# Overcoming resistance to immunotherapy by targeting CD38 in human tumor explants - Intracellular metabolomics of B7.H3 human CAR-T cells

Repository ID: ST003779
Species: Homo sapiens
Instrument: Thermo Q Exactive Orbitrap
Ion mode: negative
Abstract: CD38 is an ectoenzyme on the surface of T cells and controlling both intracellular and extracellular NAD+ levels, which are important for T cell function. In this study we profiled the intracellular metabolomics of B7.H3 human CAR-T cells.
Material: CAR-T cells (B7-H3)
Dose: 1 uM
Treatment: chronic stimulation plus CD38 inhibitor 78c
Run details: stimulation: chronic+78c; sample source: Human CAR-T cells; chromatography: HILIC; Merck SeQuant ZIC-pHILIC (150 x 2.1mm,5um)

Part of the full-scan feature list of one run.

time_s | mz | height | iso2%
605 | 324.086 | 2.6e5 | -
605 | 193.061 | 2.3e5 | -
605 | 118.051 | 2.1e5 | -
605 | 407.083 | 2.0e5 | -
605 | 326.960 | 2.0e5 | -
605 | 319.030 | 1.9e5 | -
606 | 248.983 | 4.2e5 | -
606 | 102.019 | 4.1e5 | -
606 | 283.066 | 3.3e5 | -
606 | 230.030 | 1.9e5 | -
606 | 342.960 | 1.9e5 | -
606 | 164.047 | 1.6e5 | -
607 | 259.056 | 8.8e5 | -
607 | 247.093 | 8.3e5 | -
607 | 199.024 | 4.7e5 | -
607 | 358.052 | 3.5e5 | -
607 | 381.030 | 3.0e5 | -
607 | 333.074 | 2.0e5 | -
607 | 78.959 | 1.8e5 | -
607 | 306.063 | 1.8e5 | -
608 | 243.025 | 2.7e5 | -
608 | 336.071 | 2.6e5 | -
608 | 178.035 | 2.1e5 | -
608 | 347.007 | 1.7e5 | -
609 | 271.104 | 4.1e5 | -
609 | 291.083 | 4.0e5 | -
609 | 291.035 | 2.5e5 | -
609 | 187.025 | 2.4e5 | -
609 | 221.030 | 2.1e5 | -
610 | 76.970 | 1.4e6 | -
610 | 127.999 | 6.9e5 | -
610 | 395.064 | 3.6e5 | -
610 | 289.020 | 3.3e5 | -
610 | 307.030 | 2.3e5 | -
610 | 428.026 | 1.8e5 | -
610 | 442.120 | 1.6e5 | -
612 | 256.046 | 8.0e5 | -
612 | 364.985 | 5.1e5 | -
612 | 442.962 | 4.3e5 | -
612 | 190.052 | 3.2e5 | -
